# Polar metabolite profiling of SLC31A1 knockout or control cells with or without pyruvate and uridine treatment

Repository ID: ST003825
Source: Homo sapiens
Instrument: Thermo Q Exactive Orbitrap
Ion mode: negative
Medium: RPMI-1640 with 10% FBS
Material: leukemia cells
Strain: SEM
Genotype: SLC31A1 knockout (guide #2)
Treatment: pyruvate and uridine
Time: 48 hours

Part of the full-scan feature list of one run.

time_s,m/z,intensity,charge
131,257.981,1.1e5,-
131,438.992,7.8e4,-
131,154.004,7.4e4,-
133,228.161,1.8e5,-
133,199.009,1.6e5,-
133,131.035,9.7e4,-
133,527.033,8.8e4,-
133,330.980,7.2e4,-
134,277.029,4.9e5,1
134,199.976,1.5e6,1
134,126.996,1.0e6,-
134,236.002,7.0e5,1
134,127.985,6.0e5,-
134,182.046,5.1e5,-
134,503.981,5.1e5,1
134,192.013,4.4e5,-
134,141.983,4.2e5,-
134,197.012,4.1e5,-
134,128.993,3.4e5,-
134,178.984,3.3e5,-
134,143.980,1.7e5,-
134,207.012,1.7e5,-
134,255.060,1.1e5,-
134,130.017,1.1e5,-
134,163.077,1.0e5,-
134,121.998,7.3e4,-
136,443.038,7.4e4,-
136,206.004,1.6e5,-
136,183.103,1.3e5,-
136,112.988,1.3e5,-
136,232.024,1.0e5,-
136,850.615,1.0e5,-
136,172.991,8.7e4,-
136,320.089,7.8e4,-
137,125.988,1.3e6,-
137,661.058,1.1e6,1
137,475.111,1.1e6,1
137,177.031,1.1e6,1
137,115.076,1.1e6,-
137,107.061,5.5e5,-
137,130.059,3.9e5,-
137,515.981,2.8e5,1
137,151.981,2.8e5,-
137,279.992,2.6e5,-
137,123.010,2.5e5,-
137,497.092,2.2e5,1
137,518.051,2.2e5,-
137,253.047,2.1e5,-
137,259.034,2.1e5,-
137,167.046,1.9e5,-
137,745.561,1.8e5,-
137,178.982,1.7e5,-
137,385.035,1.6e5,-
137,312.996,1.5e5,-
137,150.043,1.5e5,-
137,157.087,1.5e5,-
137,173.118,1.3e5,-
137,229.023,1.2e5,-
137,334.050,1.2e5,1
137,174.997,1.2e5,-
137,105.046,1.1e5,-
137,849.003,1.1e5,-
137,176.035,1.1e5,-
137,134.048,1.1e5,-
137,362.046,8.7e4,-
137,421.017,8.7e4,-
137,396.034,8.6e4,-
137,477.037,8.5e4,-
137,254.698,8.2e4,-
137,703.999,8.1e4,-
137,302.990,7.9e4,-
137,584.110,7.6e4,-
139,136.054,6.7e5,-
139,133.041,4.9e5,-
139,148.988,2.9e5,-
139,137.024,2.5e5,-
139,93.035,2.5e5,-
139,117.046,1.7e5,-
139,146.025,1.2e5,-
139,285.995,1.1e5,-
139,119.025,1.0e5,-
139,112.040,1.0e5,-
139,89.027,9.4e4,-
139,337.992,8.0e4,-
140,381.981,1.3e6,1
140,392.056,1.2e5,-
140,168.013,1.1e5,-
140,142.999,9.5e4,-
140,154.087,8.0e4,-
142,178.930,1.4e5,-
142,716.527,1.3e5,-
142,151.001,1.3e5,-
142,140.035,1.1e5,-
142,257.981,1.1e5,-
143,182.987,5.4e5,-
143,380.056,1.5e5,-
143,383.977,1.3e5,-
143,182.038,8.5e4,-
143,201.982,8.3e4,-
143,743.545,8.2e4,-
143,244.986,7.9e4,-
143,135.040,7.3e4,-
145,364.989,2.0e5,-
145,178.984,4.0e5,-
145,148.988,3.6e5,-
145,223.980,1.3e5,-
145,605.970,1.2e5,1
145,143.071,1.1e5,-
145,185.082,1.1e5,-
145,121.998,8.8e4,-
145,183.103,8.1e4,-
145,225.981,7.5e4,-
145,389.987,7.2e4,-
146,214.109,8.9e4,-
146,371.060,8.8e4,-
148,109.041,2.2e5,-
148,123.010,1.9e5,-
148,148.947,1.8e5,-
148,151.001,1.3e5,-
148,210.023,1.3e5,-
148,131.071,1.0e5,-
148,126.905,9.8e4,-
148,411.038,8.0e4,-
148,435.033,7.1e4,-
149,126.012,7.4e5,-
149,261.937,6.5e5,1
149,171.005,3.9e5,-
149,135.051,3.2e5,-
149,128.009,2.4e5,-
151,310.003,3.2e5,-
151,413.942,2.1e5,-
151,147.066,1.1e5,-
151,272.050,7.7e4,-
151,137.072,7.5e4,-
151,145.051,7.2e4,-
151,290.061,7.1e4,-
152,178.984,3.5e5,-
152,192.067,2.0e5,-
152,130.017,1.3e5,-
152,119.061,8.2e4,-
154,147.057,9.0e5,-
154,83.014,8.5e5,-
154,397.947,6.4e5,-
154,105.019,5.3e5,-
154,149.000,4.3e5,-
154,193.062,2.5e5,-
154,124.003,2.1e5,-
154,219.078,1.4e5,-
154,822.584,1.4e5,-
154,151.001,1.3e5,-
154,116.014,1.0e5,-
154,384.963,9.5e4,-
154,204.051,8.9e4,-
154,196.007,8.9e4,-
154,588.052,8.5e4,1
154,547.077,8.0e4,-
154,222.014,8.0e4,-
154,241.035,7.9e4,-
154,429.022,7.8e4,-
154,419.003,7.3e4,-
155,115.040,3.8e5,-
155,135.051,2.8e5,-
155,179.056,2.6e5,-
155,483.023,2.2e5,-
155,522.082,1.1e5,-
155,176.028,9.8e4,-
155,260.050,8.4e4,1
155,87.045,7.9e4,-
155,131.071,7.6e4,-
157,407.002,2.6e5,-
157,149.042,1.9e5,-
157,163.985,1.0e5,-
157,163.076,8.5e4,-
158,163.051,3.4e5,-
158,247.072,1.6e5,-
158,248.080,9.0e4,-
158,297.025,9.0e4,-
158,266.013,8.6e4,-
160,123.010,2.1e5,-
160,173.018,1.2e5,-
160,89.027,1.1e5,-
160,178.051,9.4e4,-
160,132.012,8.9e4,-
160,137.998,8.7e4,-
160,577.090,7.2e4,-
161,122.003,8.3e5,-
161,353.049,7.1e5,-
161,178.984,4.6e5,-
161,339.030,3.8e5,1
161,84.009,2.2e5,-
161,211.073,2.0e5,-
161,136.040,1.8e5,-
161,121.998,1.6e5,-
161,442.932,1.6e5,-
161,563.020,1.2e5,1
161,111.020,1.2e5,-
161,548.060,1.1e5,1
161,534.995,1.1e5,-
161,185.112,1.1e5,-
161,399.057,8.9e4,-
